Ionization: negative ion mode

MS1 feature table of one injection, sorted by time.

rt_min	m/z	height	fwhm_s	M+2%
1.35	359.774	2.3e1	5	-
1.35	520.077	1.6e1	6	-
1.35	441.998	1.3e1	4	-
1.35	839.002	1.3e1	4	-
1.35	421.016	1.0e1	3	-
1.35	662.048	6.1e0	3	-
1.36	759.997	3.0e1	5	-
1.36	773.969	2.7e1	8	-
1.36	1549.003	1.2e1	5	-
1.37	607.909	4.0e1	4	-
1.37	836.986	2.5e1	4	-
1.37	820.179	2.3e1	6	-
1.37	452.958	1.9e1	4	-
1.37	226.879	1.8e1	6	-
1.37	1424.124	1.5e1	5	-
1.37	356.012	1.2e1	7	-
1.37	345.810	1.0e1	7	-
1.37	484.917	9.1e0	5	-
1.38	345.913	5.5e1	9	-
1.38	1153.011	4.3e1	9	-
1.38	870.957	4.2e1	4	-
1.38	834.964	3.8e1	5	-
1.38	346.819	3.2e1	6	-
1.38	850.925	1.4e1	3	-
1.38	276.997	1.2e1	4	-
1.38	822.140	5.1e0	5	-
1.39	428.953	4.9e1	7	-
1.39	867.945	4.8e1	5	-
1.39	870.942	4.1e1	13	-
1.39	1136.043	3.4e1	4	-
1.39	278.072	2.6e1	8	-
1.39	1115.054	2.5e1	5	-
1.39	527.967	2.0e1	4	-
1.39	891.941	1.0e1	4	-
1.40	438.991	5.1e1	3	-
1.40	743.016	4.7e1	5	-
1.40	742.034	3.9e1	5	-
1.40	869.945	3.7e1	5	-
1.40	1100.051	2.8e1	4	-
1.40	1102.070	1.9e1	5	-
1.40	1054.138	1.4e1	3	-
1.40	345.917	4.3e1	5	-
1.40	774.980	3.2e1	4	-
1.40	807.935	3.1e1	10	-
1.40	241.005	2.8e1	5	-
1.40	820.168	2.0e1	3	-
1.40	1383.163	1.9e1	3	-
1.40	970.178	1.7e1	7	-
1.40	116.932	1.5e1	7	-
1.41	891.170	5.0e1	6	-
1.41	1138.035	2.2e1	7	-
1.41	459.949	2.1e1	3	-
1.41	778.960	1.9e1	5	-
1.42	1077.064	5.4e1	3	-
1.42	607.898	4.4e1	6	-
1.42	1029.154	2.6e1	3	-
1.42	1057.149	1.8e1	7	-
1.42	697.087	1.6e1	7	-
1.42	145.051	1.5e1	4	-
1.42	526.937	1.5e1	6	-
1.42	1104.079	1.3e1	5	-
1.42	787.011	1.3e1	6	-
1.43	137.009	4.5e1	12	-
1.43	290.987	4.4e1	4	-
1.43	720.049	4.0e1	4	-
1.43	869.956	2.4e1	4	-
1.43	1386.138	1.8e1	3	-
1.43	890.927	1.6e1	4	-
1.43	893.168	1.6e1	6	-
1.43	358.313	1.6e1	9	-
1.43	1058.137	1.4e1	3	-
1.43	1050.103	1.2e1	4	-
1.44	638.103	4.1e1	4	-
1.44	1080.064	3.0e1	8	-
1.44	152.896	2.9e1	7	-
1.45	307.082	5.3e1	4	-
1.45	667.095	5.3e1	9	-
1.45	1691.274	4.5e1	6	-
1.45	565.049	4.3e1	4	-
1.45	742.019	4.1e1	7	-
1.45	721.030	3.9e1	3	-
1.45	1436.082	2.7e1	8	-
1.45	608.858	1.7e1	3	-
1.45	455.994	4.7e1	7	-
1.45	1056.149	4.3e1	5	-
1.45	247.838	2.6e1	4	-
1.45	1385.138	2.3e1	7	-
1.46	137.011	3.9e1	4	-
1.46	816.997	3.2e1	5	-
1.46	855.964	1.0e1	5	-
1.47	720.036	4.4e1	5	-
1.47	1079.072	3.5e1	4	-
1.47	1424.150	3.4e1	10	-
1.47	288.063	2.6e1	3	-
1.47	723.037	2.6e1	4	-
1.47	227.022	2.6e1	4	-
1.47	687.092	2.4e1	5	-
1.47	651.989	1.7e1	7	-
1.47	819.001	1.6e1	5	-
1.48	839.133	3.7e1	4	-
1.48	689.073	3.4e1	5	-
1.48	143.047	3.2e1	7	-
1.48	1116.038	1.7e1	3	-
1.49	458.958	3.2e1	8	-
1.49	308.079	2.9e1	4	-
1.49	338.064	2.6e1	5	-
1.49	969.175	2.1e1	3	-
1.50	705.058	5.0e1	8	-
1.50	668.083	1.7e1	5	-
1.50	276.985	1.4e1	5	-
1.50	972.175	1.2e1	5	-
1.51	565.039	4.1e1	4	-
1.51	354.058	2.0e1	5	-
1.51	441.993	1.2e1	5	-
1.51	1137.042	1.0e1	5	-
1.52	872.930	1.8e1	5	-
1.53	1023.130	3.9e1	7	-
1.53	1059.096	2.8e1	3	-
1.53	168.892	2.3e1	6	-
1.53	1382.169	2.2e1	5	-
1.53	1438.103	1.7e1	3	-
1.54	152.895	3.5e1	9	-
1.54	899.083	3.2e1	8	-
1.54	226.878	1.5e1	4	-
1.55	1380.202	4.3e1	6	-
1.55	611.143	2.8e1	10	-
1.55	399.998	2.5e1	11	-
1.55	1527.013	1.3e1	3	-
1.55	1200.169	1.0e1	7	-
1.55	209.890	9.7e0	3	-
1.56	345.913	5.4e1	14	-
1.56	620.011	2.1e1	10	-
1.56	638.091	2.0e1	4	-
1.56	1102.082	1.7e1	4	-
1.56	250.849	1.5e1	3	-
1.56	900.101	1.2e1	3	-
1.56	510.895	9.1e0	7	-
1.56	196.885	9.0e0	5	-
1.57	691.018	5.2e1	5	-
1.57	760.019	2.8e1	6	-
1.57	811.953	2.4e1	5	-
1.57	893.195	1.2e1	4	-
1.57	427.999	1.1e1	5	-
1.58	523.011	2.6e1	4	-
1.58	835.951	1.6e1	3	-
1.58	776.981	1.4e1	8	-
1.58	905.867	1.3e1	5	-
1.58	134.977	1.2e1	6	-
1.59	602.964	2.0e1	9	-
1.59	118.017	7.1e0	3	-
1.60	869.944	4.4e1	4	-
1.60	452.950	2.8e1	13	-
1.60	744.022	1.5e1	4	-
1.60	429.963	1.3e1	3	-
1.61	1529.033	2.4e1	5	-
1.61	778.982	2.1e1	4	-
1.62	227.022	5.0e1	6	-
1.62	1101.072	3.9e1	9	-
1.62	1076.079	2.2e1	2	-
1.62	773.974	4.8e1	13	-
1.62	891.166	4.0e1	4	-
1.62	1152.996	3.6e1	9	-
1.62	168.892	2.4e1	4	-
1.62	483.910	1.5e1	8	-
1.62	163.989	1.4e1	6	-
1.63	1136.025	5.3e1	7	-
1.63	870.944	5.2e1	6	-
1.63	520.071	4.0e1	6	-
1.63	565.047	3.8e1	10	-
1.63	247.841	3.7e1	3	-
1.63	261.010	3.3e1	7	-
1.63	1329.232	2.3e1	2	-
1.63	1141.967	1.9e1	5	-
1.63	920.862	1.2e1	3	-
1.64	145.051	3.0e1	7	-
1.64	163.063	1.9e1	4	-
1.65	162.988	2.0e1	9	-
1.65	723.049	1.1e1	4	-
1.66	1128.022	5.2e1	9	-
1.66	1529.004	3.8e1	9	-
1.66	1527.012	3.8e1	4	-
1.66	359.778	3.7e1	4	-
1.66	852.941	3.2e1	4	-
1.66	1526.008	2.4e1	5	-
1.66	101.026	1.6e1	9	-
1.66	1169.016	9.0e0	4	-
1.67	179.998	5.3e1	9	-
1.67	869.944	5.0e1	4	-
1.67	278.072	4.6e1	10	-
1.67	836.966	4.3e1	9	-
1.67	475.940	3.6e1	9	-
1.67	266.895	3.2e1	3	-
1.67	346.818	2.9e1	3	-
1.67	1140.011	2.8e1	6	-
1.67	1459.073	2.1e1	9	-
1.67	1078.100	1.8e1	6	-
1.67	1531.011	1.5e1	6	-
1.67	482.922	1.5e1	4	-
1.67	1094.129	1.4e1	5	-
1.67	484.909	1.4e1	5	-
